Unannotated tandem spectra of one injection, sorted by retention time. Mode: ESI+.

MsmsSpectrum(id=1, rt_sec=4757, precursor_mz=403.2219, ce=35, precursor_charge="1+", mz=[386.2867,375.2519,385.2471,251.1230,274.1796,368.3695,347.3271,357.2530,262.1547,358.3148,340.2141,367.3876,291.1433,233.2290,279.2117,257.2025,129.9650,204.9842], intensity=[100,60,60,34,16,15,12,10,8,8,7,5,5,3,3,3,3,2])

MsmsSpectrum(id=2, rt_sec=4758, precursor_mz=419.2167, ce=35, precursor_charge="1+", mz=[401.3153,402.3641,273.1495,383.3372,384.2611,373.2343,290.1936,272.3192,374.2816,400.3810,391.3795,225.1372,239.0926,390.2841,300.3135,308.2255,221.1600,203.1447,249.0809,208.0822,199.1297,356.3128], intensity=[100,33,32,15,13,13,12,12,12,11,11,10,7,6,5,5,5,5,5,5,4,4])

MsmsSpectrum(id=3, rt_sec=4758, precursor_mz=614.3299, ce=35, mz=[596.4108,595.5771,566.3803,549.2780,578.3747,604.5793,597.5468,414.9484,462.1569,552.3393,570.5902,555.8561,553.4086,599.9183,577.2606,177.2161,425.2209,591.0970,381.4610,398.1600,471.8179,395.1952], intensity=[100,77,30,28,27,27,23,21,19,18,16,16,15,15,15,14,14,14,14,13,13,13])

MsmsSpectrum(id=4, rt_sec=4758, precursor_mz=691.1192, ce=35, mz=[672.5839,673.5082,662.5505,667.4755,607.7977,633.3877,590.8188,556.1190,653.3559,641.0611,601.5378,644.6708,547.4831,379.2388,631.0826,497.3917,655.0456,588.3833,561.6602,214.2000,519.3555,373.0533], intensity=[100,69,24,23,20,20,17,17,16,15,14,14,12,11,11,11,11,11,10,10,9,9])

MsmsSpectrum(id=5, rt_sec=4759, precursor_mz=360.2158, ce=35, mz=[342.2535,341.2924,208.1684,343.3897,148.0397,272.2911,207.1166,314.2578,300.2665,276.2841,324.3367,206.0727,331.2980,259.1426,260.1472,162.1518,299.2690,282.3036,174.1605,258.1937,230.2931,188.0859], intensity=[100,49,29,24,23,17,17,16,16,15,14,12,12,10,10,8,8,7,7,7,6,6])

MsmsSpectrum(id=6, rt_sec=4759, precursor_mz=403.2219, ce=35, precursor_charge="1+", mz=[386.2729,375.3844,385.2144,251.1106,274.1990,347.3035,357.2075,368.3732,340.2533,358.2658,291.1255,262.1316,233.1607,374.7504,283.3283,279.1428,130.0783,257.2292,249.1007], intensity=[100,66,64,34,12,12,10,10,8,7,6,6,5,5,4,4,3,3,3])

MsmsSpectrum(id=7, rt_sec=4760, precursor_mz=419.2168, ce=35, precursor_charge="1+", mz=[401.2104,402.2438,273.2615,384.3896,373.2997,390.3728,383.3356,290.2713,391.2650,374.2304,225.1612,249.1795,199.1476,300.2720,239.2222,207.9872,190.0584,220.9726,375.3259,138.0666,267.1429,210.1729], intensity=[100,31,28,15,12,11,10,10,8,8,7,6,6,5,5,4,4,3,3,3,3,3])

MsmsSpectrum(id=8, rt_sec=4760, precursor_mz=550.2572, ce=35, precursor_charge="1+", mz=[403.3181,421.1346,532.5574,475.3143,531.6059], intensity=[100,8,6,5,4])

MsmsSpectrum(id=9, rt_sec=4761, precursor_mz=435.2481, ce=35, mz=[417.2141,403.3871,418.3925,399.3313,400.2499,239.1200,386.3957,267.1071,372.3703,389.2798,391.4309,337.3585,407.2578,385.2875,375.3563,426.4339,288.2570,248.1826,390.2104,241.2306,289.2250,374.4330], intensity=[100,28,18,16,13,11,10,9,8,6,6,4,4,3,3,3,3,3,3,3,2,2])

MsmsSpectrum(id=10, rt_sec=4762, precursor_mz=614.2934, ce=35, mz=[595.4788,596.3680,553.3537,604.4195,493.3828,567.5206,578.5256,351.1317,540.2702,360.3678,421.4697,597.6215,520.9721,581.7907,482.4457,555.5823,525.4014,569.6155,441.0849,539.4914,454.4048,481.5350], intensity=[100,97,43,33,31,30,28,27,20,19,18,18,17,16,16,16,16,15,15,15,14,14])

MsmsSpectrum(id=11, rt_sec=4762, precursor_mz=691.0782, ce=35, mz=[672.4195,673.4464,562.5128,654.2370,681.6507,658.7281,663.4761,631.3381,661.2864,293.0311,646.4573,607.6596,623.1414,418.8472,655.5247,602.6406,402.2685,514.2975,555.4717,305.0830,674.5581,529.4490], intensity=[100,41,23,18,16,15,15,13,12,11,11,11,11,10,10,10,9,7,7,7,7,6])

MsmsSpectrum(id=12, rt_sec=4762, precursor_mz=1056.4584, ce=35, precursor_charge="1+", mz=[1038.6091,764.3943,909.5875,746.3876,1037.6553,617.3016,1020.5959,927.4419,891.4502,599.4557,635.2324,994.5635,873.5394,944.7245,480.5361,473.2831,908.8708,616.5613,728.6243,445.3046,926.7400,976.3065], intensity=[100,49,38,19,16,16,16,13,12,11,11,10,9,9,8,8,7,6,5,5,5,5])

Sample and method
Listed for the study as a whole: Petroselinum crispum, blank sample
Instrument: LTQ-FT (Thermo Fisher Scientific)
This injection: organism: Petroselinum crispum; cultivar: Paramount; tissue: root; treatment: cultivation shelf grown
Study: LC-MS analysis of parsley
